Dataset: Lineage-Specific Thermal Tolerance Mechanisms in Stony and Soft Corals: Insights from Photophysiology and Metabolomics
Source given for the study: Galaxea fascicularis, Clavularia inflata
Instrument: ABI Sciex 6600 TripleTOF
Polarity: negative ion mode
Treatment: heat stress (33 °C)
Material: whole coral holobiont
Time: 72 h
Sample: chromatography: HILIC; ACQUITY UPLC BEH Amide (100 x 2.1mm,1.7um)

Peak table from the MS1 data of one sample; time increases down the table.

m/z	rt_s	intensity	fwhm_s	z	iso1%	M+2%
397.259	46	1.5e6	3	-	-	-
442.260	46	1.4e6	3	-	-	-
383.163	46	1.4e6	5	-	-	-
99.009	46	1.2e6	10	-	-	-
351.254	46	1.2e6	8	-	-	-
80.917	46	7.4e6	6	-	-	-
1071.712	46	6.1e6	9	1	63	-
439.342	46	4.6e6	4	-	-	-
349.202	46	4.3e6	14	-	-	-
215.002	46	4.2e6	13	-	-	-
230.013	46	3.8e6	13	-	-	-
1096.718	46	2.9e6	5	-	-	-
1095.714	46	2.4e6	5	-	-	-
183.031	46	2.4e6	79	-	-	-
96.009	46	2.4e6	13	-	-	-
133.052	46	2.0e6	8	-	-	-
93.021	46	2.0e6	15	-	-	-
651.431	46	1.8e6	4	-	-	-
111.009	46	1.8e6	7	-	-	-
245.012	46	1.7e6	7	-	-	-
185.999	46	1.7e6	7	-	-	-
109.041	46	1.7e6	11	-	-	-
88.004	46	1.4e6	11	-	-	-
145.052	46	1.4e6	9	-	-	-
241.083	46	1.3e6	5	-	-	-
212.057	46	1.3e6	10	-	-	-
545.388	46	1.2e6	3	-	-	-
152.035	46	1.1e6	3	-	-	-
268.200	46	1.0e6	7	-	-	-
152.986	47	4.3e6	5	-	-	-
254.067	47	4.0e6	6	-	-	-
271.207	47	3.3e6	7	-	-	-
114.934	47	2.8e6	13	-	-	-
1074.733	47	2.2e6	7	1	93	-
303.160	47	2.1e6	9	-	-	-
97.030	47	2.1e6	9	-	-	-
111.020	47	1.8e6	12	-	-	-
180.016	47	1.7e6	9	-	-	-
161.010	47	1.7e6	11	-	-	-
1043.541	47	1.6e6	8	-	-	-
171.068	47	1.5e6	7	-	-	-
110.025	47	1.4e6	7	-	-	-
136.052	47	1.4e6	9	-	-	-
569.385	47	1.4e6	9	-	-	-
242.013	47	1.2e6	7	-	-	-
159.031	47	1.2e6	11	-	-	-
311.223	48	8.7e6	9	1	21	-
305.176	48	6.3e6	6	-	-	-
347.186	48	5.3e6	9	-	-	-
414.229	48	5.0e6	3	-	-	-
337.239	48	4.7e6	11	-	-	-
345.171	48	4.7e6	9	-	-	-
269.212	48	4.2e6	10	-	-	-
313.181	48	3.5e6	9	-	-	-
1045.696	48	3.2e6	5	-	-	-
359.223	48	3.0e6	9	-	-	-
1069.698	48	3.0e6	6	1	75	-
203.021	48	2.9e6	5	-	-	-
231.212	48	2.6e6	4	-	-	-
523.258	48	2.4e6	6	-	-	-
387.254	48	2.2e6	7	-	-	-
238.036	48	2.1e6	5	-	-	-
1100.748	48	2.0e6	6	-	-	-
399.158	48	1.7e6	5	-	-	-
137.995	48	1.6e6	11	-	-	-
263.165	48	1.4e6	8	-	-	-
292.200	48	1.4e6	7	-	-	-
125.024	48	1.3e6	5	-	-	-
151.999	48	1.1e6	13	-	-	-
169.052	48	9.5e5	5	-	-	-
317.176	48	9.0e5	7	-	-	-
100.999	48	8.7e6	12	-	-	-
135.031	48	7.2e6	10	-	-	-
361.202	48	6.6e6	3	-	-	-
287.202	48	5.8e6	3	-	-	-
108.020	48	5.5e6	13	-	-	-
1049.729	48	4.8e6	3	1	64	-
392.146	48	4.6e6	6	-	-	-
371.259	48	4.3e6	5	-	-	-
1051.745	48	3.4e6	5	1	51	-
544.386	48	2.8e6	5	-	-	-
998.560	48	2.7e6	10	-	-	-
265.217	48	2.6e6	5	-	-	-
335.044	48	2.2e6	9	-	-	-
1043.683	48	1.9e6	5	-	-	-
143.036	48	1.7e6	15	-	-	-
134.036	48	1.6e6	12	-	-	-
144.032	48	1.6e6	11	-	-	-
110.000	48	1.6e6	11	-	-	-
94.005	48	1.5e6	11	-	-	-
134.895	48	1.3e6	3	-	-	-
80.002	48	1.3e6	11	-	-	-
96.960	48	1.3e6	5	-	-	-
97.004	48	1.3e6	9	-	-	-
293.177	48	1.0e6	8	-	-	-
239.202	49	8.2e6	3	-	-	-
345.243	49	7.6e6	5	1	26	-
841.514	49	6.9e6	5	1	61	-
839.499	49	6.5e6	6	1	46	-
829.466	49	6.0e6	3	-	-	-
